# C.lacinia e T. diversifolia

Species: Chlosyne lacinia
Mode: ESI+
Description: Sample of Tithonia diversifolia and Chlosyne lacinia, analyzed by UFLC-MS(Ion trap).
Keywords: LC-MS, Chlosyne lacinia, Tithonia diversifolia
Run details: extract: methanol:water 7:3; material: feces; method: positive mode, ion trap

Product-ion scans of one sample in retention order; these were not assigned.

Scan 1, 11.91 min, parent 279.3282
219.137:100 149.108:91 205.137:29 201.096:20 261.159:5 191.076:3

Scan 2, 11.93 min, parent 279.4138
219.111:100 149.136:61 205.142:48 201.156:13 177.211:2

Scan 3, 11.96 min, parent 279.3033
219.122:100 149.114:85 205.147:42 201.169:18 261.200:4 171.180:3 204.129:3 145.148:3 173.211:3 167.144:3

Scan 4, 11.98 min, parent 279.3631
219.135:100 149.096:82 205.140:55 201.137:21 185.211:10 217.148:6 243.117:4 142.117:3 125.148:3 191.181:3 189.210:2 159.055:2 167.117:2

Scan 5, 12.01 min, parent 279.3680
219.107:100 149.129:57 205.105:27 201.077:16 159.180:5 260.211:5 173.117:4 238.023:3 217.086:3

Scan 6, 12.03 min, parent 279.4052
219.145:100 149.117:48 205.064:36 201.066:17 243.273:6 266.336:5 261.228:3 201.179:3

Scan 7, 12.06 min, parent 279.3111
219.122:100 149.120:100 205.176:37 201.082:15 204.840:13 167.179:10 243.171:9 157.086:4 191.054:3 260.180:3 195.179:2

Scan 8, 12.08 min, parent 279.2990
219.107:100 149.135:87 205.104:56 201.098:15 261.227:9 243.118:3 191.164:3 220.117:3 223.179:2 155.179:2

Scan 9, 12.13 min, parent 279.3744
219.137:100 149.148:69 205.111:38 201.146:9 215.135:3 202.180:3 159.117:3 234.242:3 220.273:3 197.086:3 135.179:2 225.148:2

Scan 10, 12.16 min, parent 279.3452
149.118:100 219.100:87 205.094:76 201.133:19 233.023:12 261.325:12 203.085:11 204.781:10 175.148:8 191.168:7 243.210:6

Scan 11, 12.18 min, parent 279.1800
219.122:100 149.112:52 205.087:24 201.125:11 261.301:3 251.210:2 162.992:2

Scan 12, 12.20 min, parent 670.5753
653.467:100 653.132:40 652.522:35 652.045:11 669.021:10
